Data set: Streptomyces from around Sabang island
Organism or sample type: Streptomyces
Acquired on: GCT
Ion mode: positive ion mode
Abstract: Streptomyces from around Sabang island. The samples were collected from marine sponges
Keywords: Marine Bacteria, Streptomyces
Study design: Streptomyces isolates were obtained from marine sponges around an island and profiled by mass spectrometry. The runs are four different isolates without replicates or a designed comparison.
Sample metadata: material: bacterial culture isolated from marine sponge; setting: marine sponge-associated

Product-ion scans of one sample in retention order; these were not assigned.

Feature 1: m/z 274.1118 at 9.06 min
msms = [(96.039, 79), (97.042, 5), (102.047, 5), (103.051, 15), (115.053, 10), (120.076, 10), (128.044, 5), (130.065, 100), (131.065, 25), (147.088, 9)]

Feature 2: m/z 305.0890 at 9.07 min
msms = [(105.071, 17), (108.042, 22), (122.069, 13), (123.079, 46), (126.056, 14), (273.125, 21), (285.128, 22), (286.124, 19), (288.109, 100), (289.114, 20)]

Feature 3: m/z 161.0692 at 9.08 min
msms = [(91.048, 26), (93.037, 37), (103.044, 38), (105.072, 66), (108.069, 39), (115.051, 100), (120.053, 66), (130.065, 49), (132.072, 29), (146.062, 30)]

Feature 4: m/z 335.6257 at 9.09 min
msms = [(93.064, 14), (103.049, 18), (111.062, 12), (121.061, 100), (123.087, 16), (130.061, 92), (138.093, 14), (158.051, 23), (290.052, 12), (318.166, 14)]

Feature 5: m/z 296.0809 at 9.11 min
msms = [(91.047, 42), (103.054, 64), (121.060, 100), (128.048, 35), (130.062, 75), (164.085, 28), (181.074, 28), (253.095, 34), (268.116, 40), (281.103, 53)]

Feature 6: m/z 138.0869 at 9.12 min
msms = [(85.099, 11), (93.060, 22), (95.057, 24), (103.045, 84), (104.053, 25), (111.057, 21), (120.045, 100), (121.064, 72), (122.068, 18)]

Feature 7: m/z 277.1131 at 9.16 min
msms = [(96.041, 25), (100.074, 16), (103.049, 9), (120.076, 14), (121.063, 31), (130.066, 8), (131.058, 36), (132.065, 36), (145.072, 15), (147.092, 100)]

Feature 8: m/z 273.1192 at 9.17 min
msms = [(96.038, 56), (108.042, 8), (115.053, 54), (130.062, 100), (140.047, 16), (167.072, 8), (195.089, 11), (255.111, 46), (256.120, 13), (273.123, 41)]

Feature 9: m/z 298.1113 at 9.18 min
msms = [(103.049, 47), (123.081, 36), (130.076, 36), (154.055, 53), (253.105, 47), (255.109, 37), (280.106, 38), (281.103, 100), (282.102, 47), (283.103, 74)]

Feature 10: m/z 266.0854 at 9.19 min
msms = [(91.049, 54), (92.052, 20), (95.042, 17), (103.053, 52), (104.053, 17), (107.042, 27), (112.014, 19), (116.011, 21), (121.063, 100), (122.065, 44)]

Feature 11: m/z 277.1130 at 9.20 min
msms = [(96.038, 26), (100.071, 30), (103.050, 11), (120.076, 22), (121.062, 20), (131.058, 26), (132.064, 39), (145.080, 10), (147.090, 100), (259.105, 9)]

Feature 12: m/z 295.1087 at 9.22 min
msms = [(91.046, 71), (100.998, 25), (103.051, 100), (121.067, 42), (131.055, 41), (231.112, 33), (275.114, 26), (277.113, 64), (281.094, 26), (293.151, 25)]

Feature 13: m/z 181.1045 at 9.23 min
msms = [(91.049, 20), (93.065, 15), (102.043, 4), (103.051, 42), (104.055, 4), (121.064, 100), (122.066, 27)]

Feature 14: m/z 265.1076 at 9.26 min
msms = [(93.062, 4), (103.053, 9), (107.045, 2), (121.060, 17), (122.063, 5), (138.087, 2), (148.087, 2), (149.081, 18), (263.130, 3), (265.110, 100)]

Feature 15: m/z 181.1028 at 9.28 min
msms = [(91.049, 22), (93.065, 15), (102.043, 4), (103.051, 46), (104.055, 5), (121.064, 100), (122.066, 30)]

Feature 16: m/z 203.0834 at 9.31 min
msms = [(91.051, 15), (102.044, 6), (103.050, 54), (114.041, 14), (117.059, 9), (120.079, 100), (130.061, 4), (131.054, 4), (132.079, 15)]

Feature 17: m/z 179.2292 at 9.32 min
msms = [(91.049, 30), (93.065, 22), (102.043, 7), (103.051, 58), (104.054, 5), (121.065, 100), (122.066, 34)]

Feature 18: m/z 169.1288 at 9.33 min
msms = [(89.034, 25), (92.028, 15), (94.056, 12), (105.072, 16), (114.047, 17), (114.941, 7), (115.055, 100), (124.073, 16), (134.056, 20), (141.064, 28)]

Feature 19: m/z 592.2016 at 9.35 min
msms = [(121.066, 22), (252.021, 5), (317.096, 8), (411.137, 7), (412.139, 5), (413.111, 100), (413.247, 11), (414.123, 29), (415.119, 5), (416.108, 6)]

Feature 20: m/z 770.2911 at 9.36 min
msms = [(252.041, 9), (411.113, 7), (412.109, 75), (413.115, 100), (414.112, 25), (430.119, 26), (431.124, 15), (591.201, 16), (592.200, 12), (609.223, 8)]

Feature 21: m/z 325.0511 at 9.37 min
msms = [(112.017, 18), (113.026, 100), (114.030, 22), (121.064, 25), (126.037, 25), (132.067, 16), (144.047, 73), (145.054, 14), (147.094, 56), (323.159, 16)]

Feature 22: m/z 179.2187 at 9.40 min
msms = [(91.049, 34), (93.065, 24), (94.043, 3), (102.043, 7), (103.051, 68), (104.054, 5), (121.065, 100), (122.066, 38)]

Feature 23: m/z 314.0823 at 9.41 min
msms = [(103.057, 9), (120.040, 15), (121.063, 43), (123.082, 7), (130.059, 13), (134.048, 28), (135.056, 9), (140.044, 11), (283.104, 100), (284.115, 18)]

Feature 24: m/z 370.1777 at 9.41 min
msms = [(93.059, 7), (103.048, 15), (121.062, 100), (122.062, 8), (130.074, 5), (144.042, 9), (162.055, 9), (180.093, 8), (308.086, 7), (368.147, 13)]

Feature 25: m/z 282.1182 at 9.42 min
msms = [(93.056, 5), (102.129, 10), (103.047, 5), (107.055, 9), (121.060, 22), (140.045, 6), (155.074, 5), (207.094, 5), (265.100, 100), (266.103, 26)]

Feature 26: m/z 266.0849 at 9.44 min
msms = [(103.055, 69), (104.049, 24), (111.044, 12), (116.072, 13), (121.065, 100), (122.066, 40), (131.051, 14), (133.049, 13), (143.075, 12), (149.085, 21)]

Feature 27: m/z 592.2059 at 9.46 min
msms = [(121.065, 30), (289.123, 6), (370.118, 5), (411.088, 5), (413.112, 100), (413.249, 23), (414.118, 20), (414.277, 6), (416.148, 5), (431.129, 5)]

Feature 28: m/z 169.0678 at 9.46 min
msms = [(106.071, 10), (110.986, 10), (113.045, 10), (115.052, 100), (116.059, 20), (117.053, 14), (121.075, 12), (126.050, 22), (140.051, 16), (141.057, 10)]

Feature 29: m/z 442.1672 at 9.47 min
msms = [(120.074, 21), (121.063, 87), (122.068, 21), (124.110, 18), (130.063, 100), (131.062, 16), (141.136, 16), (261.127, 19), (264.052, 34), (266.088, 36)]

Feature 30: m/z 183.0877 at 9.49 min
msms = [(91.049, 4), (92.053, 13), (93.063, 4), (94.065, 6), (103.050, 8), (104.054, 22), (115.052, 34), (121.062, 37), (122.066, 100), (123.068, 12)]

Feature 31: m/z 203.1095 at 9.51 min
msms = [(91.049, 9), (103.049, 58), (104.049, 11), (114.040, 11), (115.053, 6), (117.052, 12), (119.069, 11), (120.077, 100), (131.060, 9), (132.076, 20)]

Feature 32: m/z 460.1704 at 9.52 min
msms = [(120.075, 20), (121.062, 100), (264.065, 79), (266.094, 55), (279.108, 35), (280.033, 40), (280.118, 35), (281.091, 51), (282.083, 23), (283.098, 30)]

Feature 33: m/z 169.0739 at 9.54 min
msms = [(89.035, 7), (113.044, 4), (114.041, 6), (115.052, 100), (116.055, 14), (140.047, 10), (141.056, 7)]

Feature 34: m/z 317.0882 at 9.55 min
msms = [(91.044, 11), (103.051, 18), (120.044, 22), (121.062, 100), (123.070, 10), (167.055, 9), (169.083, 9), (283.107, 95), (284.108, 20), (317.088, 17)]

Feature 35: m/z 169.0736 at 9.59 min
msms = [(89.033, 4), (113.038, 5), (114.047, 4), (115.052, 100), (116.054, 17), (140.047, 8), (141.055, 7)]

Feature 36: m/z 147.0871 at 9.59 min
msms = [(91.045, 7), (103.050, 12), (104.048, 26), (105.054, 8), (117.050, 4), (131.057, 100), (132.063, 22), (133.069, 10), (145.080, 6), (147.090, 64)]

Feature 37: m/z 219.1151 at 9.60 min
msms = [(103.053, 100), (105.069, 36), (106.062, 41), (107.064, 79), (118.073, 42), (120.078, 48), (121.083, 42), (127.025, 39), (129.053, 62), (130.055, 48)]

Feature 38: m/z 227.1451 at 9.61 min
msms = [(98.043, 37), (103.050, 46), (113.074, 42), (114.058, 100), (125.067, 40), (131.058, 67), (132.068, 41), (136.112, 61), (147.096, 100), (153.139, 29)]

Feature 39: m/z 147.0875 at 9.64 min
msms = [(91.046, 6), (104.045, 55), (105.049, 15), (114.035, 4), (117.049, 5), (118.061, 5), (120.078, 9), (131.058, 100), (132.065, 36), (145.076, 9)]

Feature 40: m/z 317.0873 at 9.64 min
msms = [(103.050, 50), (118.060, 26), (120.038, 22), (121.066, 100), (122.069, 27), (130.068, 24), (147.090, 47), (167.060, 20), (283.106, 100), (284.109, 51)]

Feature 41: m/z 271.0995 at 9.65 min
msms = [(91.051, 22), (96.060, 18), (108.034, 21), (121.103, 17), (122.000, 17), (130.056, 24), (136.083, 31), (142.064, 18), (255.119, 26), (271.102, 100)]

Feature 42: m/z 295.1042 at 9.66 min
msms = [(91.049, 92), (92.053, 14), (103.052, 100), (120.081, 33), (128.054, 16), (130.062, 51), (131.050, 21), (132.066, 24), (147.090, 47), (231.112, 24)]

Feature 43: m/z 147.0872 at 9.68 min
msms = [(91.052, 3), (103.033, 4), (104.047, 66), (105.051, 12), (117.052, 3), (120.080, 13), (131.059, 100), (132.065, 28), (145.073, 4), (147.091, 64)]

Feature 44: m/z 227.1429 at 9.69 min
msms = [(104.048, 16), (114.064, 18), (120.080, 16), (131.060, 64), (132.066, 67), (133.066, 17), (145.078, 10), (147.092, 100), (148.092, 20), (153.135, 8)]

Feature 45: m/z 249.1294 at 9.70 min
msms = [(91.049, 100), (92.053, 10), (103.051, 73), (104.053, 12), (105.063, 11), (113.031, 10), (114.042, 12), (120.077, 84), (128.054, 21), (146.058, 15)]

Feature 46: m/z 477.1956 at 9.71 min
msms = [(91.050, 30), (103.053, 12), (114.090, 19), (120.079, 49), (249.113, 24), (281.084, 41), (299.093, 100), (300.097, 24), (317.096, 51), (318.121, 14)]

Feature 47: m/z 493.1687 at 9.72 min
msms = [(266.085, 25), (271.090, 26), (281.068, 22), (295.072, 20), (297.054, 74), (313.098, 25), (315.065, 79), (317.093, 80), (465.179, 100), (466.176, 33)]

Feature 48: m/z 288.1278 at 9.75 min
msms = [(103.052, 10), (115.048, 9), (130.064, 100), (131.072, 9), (134.054, 5), (146.063, 7), (159.079, 5), (269.128, 19), (270.125, 8), (286.108, 14)]

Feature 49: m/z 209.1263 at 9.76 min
msms = [(93.064, 14), (97.067, 12), (98.054, 45), (103.050, 25), (111.095, 12), (114.089, 22), (115.049, 56), (119.052, 18), (121.062, 100), (138.127, 18)]

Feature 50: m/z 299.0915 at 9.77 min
msms = [(100.998, 12), (105.069, 15), (123.072, 9), (140.044, 11), (147.092, 22), (167.058, 10), (169.076, 7), (281.086, 7), (283.108, 100), (284.107, 10)]

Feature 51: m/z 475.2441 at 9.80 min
msms = [(91.048, 52), (105.064, 16), (120.079, 100), (121.067, 18), (158.093, 16), (249.121, 72), (281.083, 31), (289.114, 27), (299.083, 37), (473.194, 43)]

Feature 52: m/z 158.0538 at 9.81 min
msms = [(102.040, 51), (103.042, 32), (104.055, 20), (115.044, 71), (116.038, 7), (129.901, 7), (130.062, 100), (139.012, 14), (141.158, 6), (142.026, 13)]

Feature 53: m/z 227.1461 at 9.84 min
msms = [(86.055, 41), (98.044, 26), (113.066, 71), (114.067, 100), (124.107, 23), (125.070, 22), (131.061, 34), (136.113, 85), (147.088, 41), (153.137, 65)]

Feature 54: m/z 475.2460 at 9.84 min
msms = [(91.050, 31), (103.052, 9), (114.083, 11), (120.081, 50), (128.046, 12), (146.062, 9), (247.099, 9), (249.120, 100), (290.152, 12), (473.172, 8)]

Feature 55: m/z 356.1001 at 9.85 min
msms = [(114.057, 30), (121.062, 76), (147.089, 54), (158.054, 35), (164.088, 26), (292.104, 67), (327.065, 31), (329.097, 100), (339.164, 36), (354.105, 99)]

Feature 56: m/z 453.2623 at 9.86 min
msms = [(86.059, 11), (111.089, 8), (113.070, 16), (114.083, 100), (124.109, 35), (136.112, 48), (143.081, 10), (153.140, 21), (170.073, 12), (227.143, 26)]

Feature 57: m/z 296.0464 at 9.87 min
msms = [(91.050, 81), (101.010, 32), (103.051, 100), (105.056, 65), (108.038, 55), (121.060, 32), (130.058, 83), (136.062, 38), (146.999, 37), (254.107, 33)]

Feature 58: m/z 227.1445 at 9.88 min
msms = [(86.055, 20), (98.045, 17), (113.065, 23), (114.081, 100), (124.107, 14), (126.049, 15), (136.110, 57), (153.139, 37), (199.139, 10), (227.143, 23)]

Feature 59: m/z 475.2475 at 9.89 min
msms = [(91.047, 18), (105.060, 5), (114.043, 4), (120.078, 30), (121.083, 5), (146.055, 6), (249.121, 100), (250.128, 14), (267.127, 7), (290.165, 5)]

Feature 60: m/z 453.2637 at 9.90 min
msms = [(113.069, 16), (114.085, 100), (124.110, 28), (126.125, 8), (136.110, 60), (143.080, 12), (153.138, 36), (170.069, 15), (227.150, 30), (228.148, 8)]
